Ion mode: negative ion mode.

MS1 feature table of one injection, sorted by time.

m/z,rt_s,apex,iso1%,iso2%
909.287,225,4.1e0,-,-
828.092,225,1.6e1,-,-
829.116,225,1.5e1,-,-
870.108,225,1.4e1,-,-
794.101,225,1.0e1,-,-
891.094,225,9.1e0,-,-
359.009,226,3.3e1,-,-
259.081,226,2.3e1,-,-
134.986,226,1.2e1,-,-
784.157,226,1.5e1,-,-
115.919,227,8.1e0,-,-
118.992,227,5.0e0,-,-
449.045,227,1.1e1,-,-
439.039,229,3.2e1,-,-
812.301,229,2.8e1,-,-
990.200,229,1.6e1,-,-
510.972,230,1.3e1,-,-
113.027,230,1.2e1,-,-
827.134,230,3.1e1,-,-
600.069,230,3.0e1,-,-
1209.259,230,2.3e1,-,-
492.095,230,2.1e1,-,-
646.945,230,1.8e1,-,-
193.053,230,1.7e1,-,-
925.100,230,1.7e1,-,-
112.988,230,7.9e0,-,-
163.033,230,4.8e0,-,-
796.190,231,3.0e1,-,-
486.037,231,2.5e1,-,-
443.050,231,2.4e1,-,-
117.933,231,9.1e0,-,-
420.054,231,1.0e1,-,-
511.974,232,2.8e1,-,-
115.916,232,9.1e0,-,-
717.110,233,2.6e1,-,-
489.137,234,7.1e0,-,-
311.922,236,1.3e1,-,-
162.980,236,8.3e0,-,-
103.920,238,9.1e0,-,-
116.927,239,3.5e1,-,-
600.941,239,1.5e1,-,-
468.112,239,1.4e1,-,-
770.202,239,1.2e1,-,-
447.048,240,2.7e1,-,-
727.239,240,1.0e1,-,-
836.351,240,3.2e1,-,-
844.297,241,5.1e0,-,-
650.084,242,3.3e1,-,-
352.099,242,2.3e1,-,-
510.053,242,1.9e1,-,-
991.333,243,3.4e1,-,-
178.981,243,9.1e0,-,-
467.993,243,1.5e1,-,-
448.058,243,8.1e0,-,-
162.982,244,9.1e0,-,-
915.282,244,4.1e0,-,-
306.081,245,5.1e0,-,-
178.847,246,5.1e0,-,-
117.928,246,7.1e0,-,-
173.870,247,9.1e0,-,-
102.947,247,2.3e1,-,-
159.891,247,4.1e0,-,-
134.990,248,1.0e1,-,-
695.209,248,1.7e1,-,-
115.922,248,7.1e0,-,-
134.865,248,5.1e0,-,-
649.164,249,2.0e1,-,-
146.937,249,1.4e1,-,-
433.202,250,1.8e1,-,-
755.208,251,2.2e1,-,-
667.198,251,1.8e1,-,-
447.045,251,2.0e1,-,-
107.049,251,1.3e1,-,-
448.055,252,5.1e0,-,-
165.015,252,3.1e1,-,-
224.028,252,3.0e1,-,-
735.005,252,2.4e1,-,-
441.975,252,2.3e1,-,-
151.036,252,2.2e1,-,-
552.183,253,1.7e1,-,-
112.984,254,6.1e0,-,-
744.039,255,5.1e0,-,-
518.153,255,2.7e1,-,-
777.255,255,1.5e1,-,-
385.110,256,1.9e1,-,-
114.999,256,2.0e1,-,-
143.953,256,6.1e0,-,-
1249.311,257,3.3e1,55,-
647.060,257,1.9e1,-,-
969.217,257,1.6e1,-,-
121.027,257,1.3e1,-,-
690.045,257,8.1e0,-,-
103.919,257,8.1e0,-,-
161.042,257,3.2e1,-,-
101.024,257,2.7e1,-,-
968.185,257,2.5e1,-,-
871.296,257,1.8e1,-,-
113.021,257,1.8e1,-,-
143.034,257,8.1e0,-,-
667.196,258,2.4e1,-,-
536.969,258,2.1e1,-,-
416.046,258,1.2e1,-,-
116.925,259,3.0e1,-,-
662.208,259,2.3e1,-,-
102.949,259,1.9e1,-,-
183.013,260,1.5e1,-,-
206.968,260,1.1e1,-,-
125.874,260,5.1e0,-,-
134.986,262,1.0e1,-,-
173.867,262,7.1e0,-,-
103.920,262,1.0e1,-,-
854.140,263,7.1e0,-,-
100.931,263,4.1e0,-,-
612.185,263,3.0e0,-,-
432.187,263,2.2e1,-,-
173.873,263,7.8e0,-,-
500.994,264,6.1e0,-,-
404.088,264,3.1e1,-,-
207.033,266,7.1e0,-,-
763.262,266,7.1e0,-,-
152.898,266,4.3e0,-,-
367.167,267,7.1e0,-,-
229.024,267,7.1e0,-,-
633.248,268,2.4e1,-,-
206.973,268,1.5e1,-,-
510.187,269,2.1e1,-,-
117.928,269,1.1e1,-,-
146.938,269,1.4e1,-,-
578.973,270,3.2e1,-,-
532.978,270,2.6e1,-,-
152.893,271,2.8e1,-,-
483.060,271,2.1e1,-,-
777.261,271,1.5e1,-,-
115.922,271,1.0e1,-,-
571.981,271,2.5e1,-,-
383.051,271,1.7e1,-,-
183.015,271,1.3e1,-,-
497.061,271,1.3e1,-,-
103.919,271,1.1e1,-,-
1027.295,271,1.1e1,-,-
385.151,272,3.4e1,-,-
154.049,272,1.9e1,-,-
101.020,273,8.2e0,-,-
581.181,274,3.2e1,-,-
754.218,274,2.9e1,-,-
526.099,274,2.1e1,-,-
145.922,274,4.1e0,-,-
723.218,275,2.3e1,-,-
777.240,275,1.8e1,-,-
680.080,276,1.7e1,-,-
146.940,276,6.9e0,-,-
645.125,277,3.3e1,-,-
1208.238,277,2.8e1,-,-
702.010,277,1.9e1,-,-
721.057,277,1.2e1,-,-
669.041,277,6.1e0,-,-
174.878,277,5.1e0,-,-
102.953,278,1.3e1,-,-
824.017,278,6.1e0,-,-
975.352,279,3.4e1,53,-
633.261,279,2.9e1,-,-
115.927,279,7.1e0,-,-
145.931,279,6.1e0,-,-
267.074,279,2.7e1,-,-
480.057,279,1.3e1,-,-
784.141,280,6.1e0,-,-
134.987,281,1.0e1,-,-
608.169,281,2.1e1,-,-
103.920,281,1.4e1,-,-
115.919,281,1.0e1,-,-
804.220,282,7.1e0,-,-
118.999,282,5.1e0,-,-
477.056,283,3.3e1,-,-
803.258,283,1.1e1,-,-
798.297,283,9.1e0,-,-
112.984,283,6.1e0,-,-
797.273,283,2.0e1,-,-
369.031,284,2.0e1,-,-
405.146,284,4.2e0,-,-
101.023,284,1.2e1,-,-
718.277,285,2.4e1,-,-
161.045,285,1.6e1,-,-
183.011,285,1.7e1,-,-
293.060,285,1.3e1,-,-
793.275,285,5.1e0,-,-
102.946,286,2.0e1,-,-
492.103,286,1.1e1,-,-
556.972,287,4.1e0,-,-
535.161,288,2.2e1,-,-
101.020,288,5.1e0,-,-
605.042,288,1.1e1,-,-
179.055,288,9.8e0,-,-
856.334,288,6.1e0,-,-
225.111,289,3.0e1,-,-
585.188,289,2.5e1,-,-
559.039,289,1.1e1,-,-
346.120,289,9.8e0,-,-
134.987,289,1.0e1,-,-
174.882,289,6.1e0,-,-
345.107,290,2.8e1,-,-
913.337,290,1.0e1,-,-
100.928,290,8.1e0,-,-
665.667,291,1.3e1,-,-
474.146,292,3.4e1,-,-
155.106,292,3.5e1,-,-
199.098,293,2.9e1,-,-
511.194,293,2.7e1,-,-
831.986,293,2.3e1,-,-
150.031,293,1.3e1,-,-
735.288,293,1.2e1,-,-
489.948,294,2.2e1,-,-
152.047,294,2.1e1,-,-
1059.154,294,1.9e1,-,-
1096.109,294,1.7e1,-,-
206.090,294,1.4e1,-,-
770.025,294,2.5e1,-,-
1129.073,294,1.2e1,-,-
1078.142,294,1.2e1,-,-
433.121,294,1.1e1,-,-
739.075,295,3.4e1,-,-
1126.035,295,2.8e1,-,-
617.049,295,2.6e1,-,-
115.917,295,1.5e1,-,-
151.040,295,1.5e1,-,-
709.130,295,1.3e1,-,-
746.033,295,1.2e1,-,-
203.070,295,2.2e1,-,-
153.055,295,1.2e1,-,-
240.055,295,8.1e0,-,-
429.101,296,2.0e1,-,-
423.993,296,9.8e0,-,-
811.143,296,3.1e1,-,-
666.119,296,2.1e1,-,-
477.069,296,1.8e1,-,-
265.077,297,1.4e1,-,-
453.996,297,9.1e0,-,-
342.100,298,1.7e1,-,-
715.086,298,1.3e1,-,-
340.078,299,3.5e1,-,-
741.065,299,1.9e1,-,-
805.002,299,1.4e1,-,-
121.032,299,1.1e1,-,-
1125.062,299,2.5e1,-,-
135.041,299,2.0e1,-,-
166.055,299,1.4e1,-,-
188.946,299,1.2e1,-,-
711.136,300,3.0e1,-,-
1126.063,300,3.0e1,-,-
479.985,300,1.0e1,-,-
467.939,300,1.0e1,-,-
232.940,300,9.1e0,-,-
499.920,300,1.0e1,-,-
115.920,302,1.2e1,-,-
699.113,302,1.2e1,-,-
546.992,302,9.1e0,-,-
729.241,303,1.3e1,-,-
717.258,303,1.3e1,-,-
100.935,303,5.1e0,-,-
218.864,303,4.1e0,-,-
824.287,303,6.1e0,-,-
112.985,303,6.1e0,-,-
178.061,304,1.1e1,-,-
618.097,304,1.8e1,-,-
777.286,304,4.1e0,-,-
389.124,305,3.4e1,-,-
447.107,305,1.0e1,-,-
812.278,306,7.1e0,-,-
635.284,306,4.1e0,-,-
731.031,306,2.8e1,-,-
102.950,306,2.3e1,-,-
163.041,306,1.9e1,-,-
515.019,306,1.5e1,-,-
134.989,306,1.1e1,-,-
535.326,306,8.6e0,-,-
537.315,306,7.1e0,-,-
561.145,307,1.3e1,-,-
763.272,307,1.2e1,-,-
679.134,307,2.3e1,-,-
445.124,307,1.3e1,-,-
777.094,307,7.1e0,-,-
409.188,308,3.2e1,-,-
427.187,308,3.1e1,-,-
612.099,308,1.1e1,-,-
645.178,308,7.1e0,-,-
761.269,308,4.1e0,-,-
257.127,309,1.9e1,-,-
563.177,309,7.5e0,-,-
797.276,309,6.9e0,-,-
840.255,309,4.1e0,-,-
701.087,310,1.1e1,-,-
112.986,311,7.1e0,-,-
174.875,311,5.1e0,-,-
427.094,312,2.6e1,-,-
161.036,312,8.1e0,-,-
517.140,312,1.2e1,-,-
101.023,312,7.1e0,-,-
579.123,313,6.6e0,-,-
164.046,314,8.1e0,-,-
178.973,315,1.2e1,-,-
134.983,315,1.0e1,-,-
401.113,315,6.1e0,-,-
115.007,315,7.1e0,-,-
121.030,316,3.0e1,-,-
208.032,316,6.1e0,-,-
118.986,316,6.1e0,-,-
678.136,316,2.8e1,-,-
102.947,317,2.3e1,-,-
146.937,317,1.1e1,-,-
103.917,317,1.0e1,-,-
677.942,317,4.6e0,-,-
753.216,318,2.3e1,-,-
745.299,318,1.8e1,-,-
537.315,318,1.6e1,-,-
206.974,318,1.6e1,-,-
731.043,318,8.1e0,-,-
531.006,319,4.1e0,-,-
133.013,319,2.2e1,-,-
206.969,319,1.4e1,-,-
535.136,319,1.1e1,-,-
123.903,319,4.5e0,-,-
359.129,319,3.0e0,-,-
183.012,320,1.5e1,-,-
105.935,320,3.0e0,-,-
856.338,320,7.1e0,-,-
731.043,321,8.1e0,-,-
128.925,321,4.1e0,-,-
838.322,321,2.7e1,-,-
760.231,321,9.9e0,-,-
401.130,321,9.1e0,-,-
403.113,321,8.1e0,-,-
469.042,321,5.9e0,-,-
839.300,322,1.5e1,-,-
823.304,322,1.4e1,-,-
743.243,322,7.1e0,-,-
161.892,322,4.1e0,-,-
758.204,322,1.9e1,-,-
855.313,322,5.1e0,-,-
777.306,323,1.2e1,-,-
112.981,323,5.3e0,-,-
765.319,323,4.1e0,-,-
145.932,323,1.3e1,-,-
115.001,323,8.1e0,-,-
125.871,323,6.1e0,-,-
117.921,323,5.1e0,-,-
427.103,324,1.1e1,-,-
428.098,324,8.1e0,-,-
455.100,324,8.1e0,-,-
447.141,324,4.1e0,-,-
484.069,325,3.0e1,-,-
676.221,325,3.7e0,-,-
199.093,325,5.3e0,-,-
571.273,325,3.0e0,-,-
183.010,326,1.7e1,-,-
679.141,326,1.0e1,-,-
690.074,326,2.7e1,-,-
217.858,326,7.1e0,-,-
537.188,326,4.1e0,-,-
190.880,326,4.1e0,-,-
349.087,327,9.0e0,-,-
717.089,327,1.0e1,-,-
681.346,328,1.6e1,-,-
661.239,328,7.1e0,-,-
745.279,328,5.4e0,-,-
179.098,329,6.1e0,-,-
112.985,330,8.1e0,-,-
123.902,331,4.1e0,-,-
679.128,332,8.1e0,-,-
809.303,332,5.1e0,-,-
823.298,332,5.1e0,-,-
206.975,333,1.8e1,-,-
535.306,333,1.8e1,-,-
145.929,333,1.0e1,-,-
103.924,333,9.1e0,-,-
419.133,333,8.1e0,-,-
867.316,334,6.1e0,-,-
183.011,334,1.5e1,-,-
217.857,334,4.4e0,-,-
127.868,335,7.1e0,-,-
101.943,335,5.9e0,-,-
100.931,335,1.1e1,-,-
133.013,336,8.1e0,-,-
577.149,336,1.1e1,-,-
134.987,336,1.0e1,-,-
621.331,337,1.5e1,-,-
190.926,337,7.1e0,-,-
173.870,338,8.7e0,-,-
387.162,339,3.2e1,-,-
486.077,340,2.2e1,-,-
145.933,340,1.2e1,-,-
136.903,340,5.1e0,-,-
133.007,341,5.1e0,-,-
161.892,341,5.1e0,-,-
578.144,342,1.1e1,-,-
522.327,342,7.1e0,-,-
531.270,342,6.6e0,-,-
210.953,342,5.1e0,-,-
690.068,343,4.1e0,-,-
575.143,343,1.4e1,-,-
587.153,344,2.7e1,-,-
218.863,344,1.1e1,-,-
